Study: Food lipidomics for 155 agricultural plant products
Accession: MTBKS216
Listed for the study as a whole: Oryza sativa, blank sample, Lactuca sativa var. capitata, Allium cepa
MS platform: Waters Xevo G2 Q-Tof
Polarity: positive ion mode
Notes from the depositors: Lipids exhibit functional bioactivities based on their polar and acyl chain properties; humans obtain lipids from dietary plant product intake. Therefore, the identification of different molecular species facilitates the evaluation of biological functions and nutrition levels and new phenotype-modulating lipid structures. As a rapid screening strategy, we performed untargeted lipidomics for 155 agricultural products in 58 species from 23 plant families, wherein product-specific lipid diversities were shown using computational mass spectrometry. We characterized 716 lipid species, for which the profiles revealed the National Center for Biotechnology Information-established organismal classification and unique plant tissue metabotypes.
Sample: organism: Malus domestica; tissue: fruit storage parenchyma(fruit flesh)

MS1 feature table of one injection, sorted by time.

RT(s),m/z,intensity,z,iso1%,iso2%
103,521.347,3.5e2,-,-,-
104,207.157,2.1e2,-,-,-
104,188.965,5.5e2,-,-,-
104,129.101,4.2e2,-,-,-
104,600.467,2.7e2,-,-,-
104,556.451,2.3e2,-,-,-
105,538.344,5.5e2,-,-,-
105,149.022,5.1e2,-,-,-
105,146.980,4.6e2,-,-,-
105,111.091,2.8e2,-,-,-
106,207.160,4.3e2,-,-,-
106,520.356,2.4e2,-,-,-
107,171.149,7.0e2,-,-,-
107,300.286,7.5e2,-,-,-
107,128.104,2.0e2,-,-,-
108,170.132,5.4e2,-,-,-
108,391.280,2.4e2,-,-,-
108,182.985,2.3e2,-,-,-
108,190.953,6.2e2,-,-,-
108,199.172,5.8e2,-,-,-
108,519.336,5.4e2,-,-,-
108,533.354,4.9e2,-,-,-
108,169.135,2.8e2,-,-,-
108,144.985,2.7e2,-,-,-
109,207.158,2.9e2,-,-,-
109,574.368,5.1e2,-,-,-
109,575.369,3.1e2,-,-,-
110,620.395,5.0e2,-,-,-
110,169.133,3.5e2,-,-,-
111,188.959,6.7e2,-,-,-
111,171.145,5.7e2,-,-,-
111,228.233,5.5e2,-,-,-
111,547.345,3.8e2,-,-,-
112,149.935,5.2e2,-,-,-
112,315.247,3.2e2,-,-,-
112,131.106,2.3e2,-,-,-
112,424.366,3.4e2,-,-,-
112,128.110,3.1e2,-,-,-
112,255.232,2.5e2,-,-,-
112,228.236,2.5e2,-,-,-
113,182.983,3.5e2,-,-,-
113,188.956,7.0e2,-,-,-
113,170.134,4.2e2,-,-,-
114,190.956,5.5e2,-,-,-
114,182.988,2.5e2,-,-,-
114,155.978,2.4e2,-,-,-
114,391.291,2.6e2,-,-,-
114,111.091,3.7e2,-,-,-
115,169.133,3.0e2,-,-,-
115,128.107,2.8e2,-,-,-
115,173.081,2.2e2,-,-,-
115,125.111,2.1e2,-,-,-
115,149.024,3.5e2,-,-,-
115,363.311,2.8e2,-,-,-
116,111.117,2.1e2,-,-,-
116,144.984,2.5e2,-,-,-
117,391.283,3.2e2,-,-,-
117,183.102,2.2e2,-,-,-
117,129.109,2.2e2,-,-,-
117,199.171,3.4e2,-,-,-
117,194.114,2.6e2,-,-,-
117,197.002,4.2e2,-,-,-
118,319.285,3.0e2,-,-,-
118,301.219,3.0e2,-,-,-
118,170.134,4.1e2,-,-,-
118,227.198,3.8e2,-,-,-
118,275.250,4.5e2,-,-,-
119,171.144,6.6e2,-,-,-
119,171.134,6.6e2,-,-,-
119,149.026,3.8e2,-,-,-
119,136.090,3.6e2,-,-,-
119,139.046,2.1e2,-,-,-
119,172.955,2.0e2,-,-,-
119,128.108,4.4e2,-,-,-
120,216.029,2.9e2,-,-,-
120,674.434,2.4e2,-,-,-
121,147.927,6.6e2,-,-,-
121,199.172,4.8e2,-,-,-
121,169.122,3.1e2,-,-,-
121,183.144,2.5e2,-,-,-
122,289.272,2.1e2,-,-,-
122,111.094,2.4e2,-,-,-
122,128.105,4.6e2,-,-,-
122,129.101,3.0e2,-,-,-
123,197.001,3.0e2,-,-,-
123,389.269,2.6e2,-,-,-
123,111.088,2.8e2,-,-,-
124,227.203,2.1e2,-,-,-
124,149.930,7.7e2,-,-,-
125,207.151,3.3e2,-,-,-
125,301.226,3.2e2,-,-,-
126,336.329,5.2e2,-,-,-
126,255.231,2.4e2,-,-,-
126,674.441,4.1e2,-,-,-
126,199.177,2.2e2,-,-,-
127,297.238,4.1e2,-,-,-
127,197.005,4.1e2,-,-,-
127,301.214,2.4e2,-,-,-
127,315.251,2.1e2,-,-,-
128,312.370,4.1e2,-,-,-
128,300.291,2.7e2,-,-,-
129,213.188,4.5e2,-,-,-
129,352.318,4.1e2,-,-,-
129,567.475,3.2e2,-,-,-
129,312.358,2.7e2,-,-,-
129,149.023,2.7e2,-,-,-
129,391.279,2.6e2,-,-,-
129,179.068,2.2e2,-,-,-
130,691.249,2.9e2,-,-,-
130,153.130,2.7e2,-,-,-
130,624.437,6.3e2,-,-,-
130,589.363,4.6e2,-,-,-
130,128.108,2.4e2,-,-,-
131,567.281,3.4e2,-,-,-
131,693.250,3.0e2,-,-,-
131,754.315,2.1e2,-,-,-
132,566.615,5.5e2,-,-,-
132,300.295,4.2e2,-,-,-
132,656.278,3.6e2,-,-,-
133,199.163,4.0e2,-,-,-
133,179.074,2.5e2,-,-,-
134,190.962,3.7e2,-,-,-
134,213.188,3.4e2,-,-,-
134,129.102,2.2e2,-,-,-
134,149.931,5.8e2,-,-,-
135,300.286,3.5e2,-,-,-
135,199.170,2.5e2,-,-,-
136,280.264,3.7e2,-,-,-
137,337.234,2.1e2,-,-,-
138,279.152,2.3e2,-,-,-
139,169.132,5.6e2,-,-,-
139,190.957,5.5e2,-,-,-
139,171.153,5.2e2,-,-,-
140,650.428,4.2e2,-,-,-
140,170.134,3.8e2,-,-,-
140,171.148,6.6e2,-,-,-
140,155.116,4.7e2,-,-,-
140,300.291,3.7e2,-,-,-
141,568.372,2.8e2,-,-,-
141,568.406,2.5e2,-,-,-
142,149.025,4.0e2,-,-,-
142,129.104,3.1e2,-,-,-
142,185.118,2.4e2,-,-,-
142,199.175,2.9e2,-,-,-
142,169.126,2.2e2,-,-,-
143,207.153,2.9e2,-,-,-
143,190.966,2.5e2,-,-,-
144,271.275,4.1e2,-,-,-
144,300.293,5.6e2,-,-,-
144,581.409,2.6e2,-,-,-
144,196.996,2.4e2,-,-,-
145,714.467,6.1e2,-,-,-
145,568.396,3.0e2,-,-,-
145,169.131,3.6e2,-,-,-
146,580.412,4.5e2,-,-,-
146,114.093,2.6e2,-,-,-
146,128.109,3.1e2,-,-,-
146,199.162,2.5e2,-,-,-
146,285.227,5.1e2,-,-,-
147,111.086,2.5e2,-,-,-
147,568.396,5.3e2,-,-,-
147,199.171,3.8e2,-,-,-
147,171.147,6.1e2,-,-,-
147,172.959,3.8e2,-,-,-
148,182.988,2.1e2,-,-,-
148,169.133,6.9e2,-,-,-
148,371.101,4.2e2,1,35,-
148,149.025,3.4e2,-,-,-
149,199.166,3.5e2,-,-,-
150,142.125,2.4e2,-,-,-
150,170.130,7.5e2,-,-,-
150,125.107,2.2e2,-,-,-
150,183.154,2.1e2,-,-,-
150,265.261,5.6e2,-,-,-
150,128.110,3.3e2,-,-,-
150,285.220,2.1e2,-,-,-
151,600.412,6.5e2,-,-,-
151,601.420,5.3e2,-,-,-
152,256.264,2.2e2,-,-,-
152,171.153,5.9e2,-,-,-
153,151.125,3.5e2,-,-,-
153,149.024,2.8e2,-,-,-
154,271.278,5.4e2,-,-,-
154,158.156,2.2e2,-,-,-
154,181.158,5.4e2,-,-,-
154,371.092,4.9e2,-,-,-
154,247.244,4.5e2,-,-,-
154,600.415,3.6e2,-,-,-
154,199.170,3.1e2,-,-,-
154,265.252,2.8e2,-,-,-
155,139.125,2.1e2,-,-,-
155,183.142,2.0e2,-,-,-
155,151.117,4.1e2,-,-,-
155,171.126,3.5e2,-,-,-
156,567.377,2.7e2,-,-,-
156,170.134,5.2e2,-,-,-
156,371.105,3.4e2,-,-,-
156,601.419,2.6e2,-,-,-
156,328.328,2.2e2,-,-,-
156,157.135,4.0e2,-,-,-
157,197.003,2.0e2,-,-,-
157,171.148,6.2e2,-,-,-
157,125.098,2.4e2,-,-,-
157,169.134,4.5e2,-,-,-
157,594.401,4.6e2,-,-,-
158,567.383,4.8e2,-,-,-
158,169.129,3.1e2,-,-,-
158,270.280,2.2e2,-,-,-
159,301.218,3.1e2,-,-,-
159,114.094,2.2e2,-,-,-
159,271.275,5.6e2,-,-,-
159,391.283,6.2e2,-,-,-
159,149.023,4.2e2,-,-,-
160,282.223,7.1e2,-,-,-
160,567.391,5.5e2,-,-,-
160,129.105,2.4e2,-,-,-
160,283.222,3.3e2,-,-,-
160,371.094,2.4e2,-,-,-
160,155.118,2.0e2,-,-,-
161,282.219,3.9e2,-,-,-
161,128.105,3.1e2,-,-,-
161,207.162,2.4e2,-,-,-
161,284.292,2.2e2,-,-,-
161,338.343,2.1e2,-,-,-
161,241.215,2.0e2,-,-,-
161,206.155,3.0e2,-,-,-
162,301.214,2.5e2,-,-,-
162,139.122,2.5e2,-,-,-
162,567.389,4.0e2,-,-,-
162,170.127,6.0e2,-,-,-
162,391.280,3.6e2,-,-,-
163,125.108,5.0e2,-,-,-
163,111.094,2.0e2,-,-,-
163,193.159,4.4e2,-,-,-
163,175.150,3.4e2,-,-,-
163,190.960,6.3e2,-,-,-
163,128.106,5.2e2,-,-,-
163,226.183,4.4e2,-,-,-
163,169.140,3.3e2,-,-,-
163,271.273,3.2e2,-,-,-
163,193.165,2.6e2,-,-,-
163,710.498,2.3e2,-,-,-
163,445.395,3.3e2,-,-,-
163,710.462,3.2e2,-,-,-
163,144.985,3.2e2,-,-,-
163,211.175,2.9e2,-,-,-
163,215.025,2.5e2,-,-,-
164,338.352,3.2e2,-,-,-
164,229.201,2.4e2,-,-,-
164,444.373,3.6e2,-,-,-
164,183.142,3.9e2,-,-,-
165,169.134,5.6e2,-,-,-
165,197.003,2.0e2,-,-,-
165,171.150,6.3e2,-,-,-
166,114.092,5.6e2,-,-,-
166,199.172,4.5e2,-,-,-
166,228.202,3.3e2,-,-,-
166,149.025,3.3e2,-,-,-
166,283.260,2.5e2,-,-,-
166,338.344,2.6e2,-,-,-
167,170.131,5.3e2,-,-,-
167,391.272,2.0e2,-,-,-
167,213.181,2.7e2,-,-,-
167,139.123,2.6e2,-,-,-
167,714.500,2.6e2,-,-,-
168,169.136,4.3e2,-,-,-
168,183.151,2.0e2,-,-,-
169,301.225,2.3e2,-,-,-
169,149.020,5.8e2,-,-,-
169,129.101,3.0e2,-,-,-
170,328.320,6.6e2,-,-,-
170,566.364,3.1e2,-,-,-
171,217.103,3.3e2,-,-,-
171,172.150,3.2e2,-,-,-
171,567.388,3.0e2,-,-,-
171,301.221,2.6e2,-,-,-
171,207.160,2.7e2,-,-,-
171,445.412,4.2e2,-,-,-
171,287.222,2.9e2,-,-,-
171,445.392,4.9e2,-,-,-
171,444.379,3.1e2,-,-,-
171,193.152,2.1e2,-,-,-
172,431.385,2.1e2,-,-,-
172,129.104,2.6e2,-,-,-
172,111.119,2.1e2,-,-,-
172,125.109,2.4e2,-,-,-
173,211.171,2.0e2,-,-,-
173,219.175,3.4e2,-,-,-
173,714.497,3.5e2,-,-,-
173,241.206,2.5e2,-,-,-
173,193.156,2.0e2,-,-,-
173,149.028,3.6e2,-,-,-
173,129.100,3.0e2,-,-,-
174,188.958,7.0e2,-,-,-
174,155.112,3.4e2,-,-,-
174,151.119,2.3e2,-,-,-
175,213.183,2.8e2,-,-,-
175,300.295,2.0e2,-,-,-
175,207.148,3.0e2,-,-,-
175,149.023,5.2e2,-,-,-
175,167.035,3.3e2,-,-,-
176,601.441,4.3e2,1,49,-
176,301.212,3.4e2,-,-,-
176,169.091,2.2e2,-,-,-
176,147.934,6.4e2,-,-,-
176,602.416,4.5e2,-,-,-
176,199.167,4.0e2,-,-,-
177,128.111,5.1e2,-,-,-
177,219.174,3.5e2,-,-,-
177,279.097,2.9e2,-,-,-
177,171.152,6.9e2,-,-,-
177,139.122,2.6e2,-,-,-
178,566.382,6.3e2,-,-,-
178,311.323,3.5e2,-,-,-
178,689.494,4.0e2,1,46,-
178,714.492,5.0e2,-,-,-
178,188.957,6.8e2,-,-,-
178,425.372,6.0e2,-,-,-
179,710.489,3.9e2,-,-,-
179,413.264,3.2e2,-,-,-
179,170.132,5.3e2,-,-,-
179,167.031,2.4e2,-,-,-
179,169.133,5.7e2,-,-,-
179,710.447,3.6e2,-,-,-
179,171.156,3.5e2,-,-,-
179,567.400,2.4e2,-,-,-
179,283.174,2.0e2,-,-,-
180,128.107,3.3e2,-,-,-
180,450.353,3.9e2,-,-,-
180,209.082,2.1e2,-,-,-
181,171.148,5.3e2,-,-,-
181,311.313,2.4e2,-,-,-
181,199.169,3.5e2,-,-,-
181,207.168,3.6e2,-,-,-
181,111.093,2.5e2,-,-,-
182,450.363,7.1e2,-,-,-
182,125.108,2.0e2,-,-,-
182,170.132,6.0e2,-,-,-
182,171.151,5.7e2,-,-,-
182,301.215,2.7e2,-,-,-
182,139.126,2.3e2,-,-,-
182,368.425,2.5e2,-,-,-
182,437.339,2.4e2,-,-,-
183,688.500,4.9e2,-,-,-
184,183.147,2.0e2,-,-,-
185,169.135,6.0e2,-,-,-
185,566.377,5.4e2,-,-,-
185,524.388,3.4e2,-,-,-
185,445.120,4.7e2,-,-,-
185,128.107,3.4e2,-,-,-
185,151.126,2.5e2,-,-,-
186,451.363,6.7e2,-,-,-
186,149.928,6.4e2,-,-,-
186,449.337,5.9e2,-,-,-
186,199.172,3.8e2,-,-,-
187,478.353,6.6e2,1,35,-
187,445.130,2.2e2,-,-,-
188,191.070,7.2e2,-,-,-
188,422.331,6.8e2,-,-,-
188,261.150,6.1e2,-,-,-
188,799.578,4.0e2,-,-,-
188,113.136,3.7e2,-,-,-
188,464.373,3.0e2,-,-,-
188,251.189,2.4e2,-,-,-
188,714.486,2.3e2,-,-,-
189,814.566,4.3e2,-,-,-
189,169.139,3.7e2,-,-,-
189,155.121,3.3e2,-,-,-
189,129.110,2.6e2,-,-,-
190,1171.842,7.1e2,-,-,-
190,815.547,2.2e2,-,-,-
191,798.550,4.0e2,-,-,-
191,190.967,2.8e2,-,-,-
191,430.390,2.3e2,-,-,-
191,710.479,3.0e2,-,-,-
191,429.242,2.3e2,-,-,-
192,129.100,7.0e2,-,-,-
192,171.138,6.0e2,-,-,-
192,606.474,2.9e2,-,-,-
192,147.935,7.4e2,-,-,-
192,422.332,2.2e2,-,-,-
193,450.365,6.8e2,-,-,-
193,566.380,4.0e2,-,-,-
193,284.288,2.5e2,-,-,-
193,451.352,2.1e2,-,-,-
193,393.283,3.6e2,-,-,-
193,128.111,2.6e2,-,-,-
193,111.093,2.1e2,-,-,-
193,118.092,3.3e2,-,-,-
193,856.519,3.1e2,-,-,-
193,714.491,2.2e2,-,-,-
194,261.149,3.1e2,-,-,-
194,195.134,2.9e2,-,-,-
194,151.127,2.4e2,-,-,-
194,170.132,6.8e2,-,-,-
194,170.120,5.0e2,-,-,-
194,198.161,2.8e2,-,-,-
194,712.489,2.4e2,-,-,-
194,688.498,3.0e2,1,58,-
194,183.150,2.4e2,-,-,-
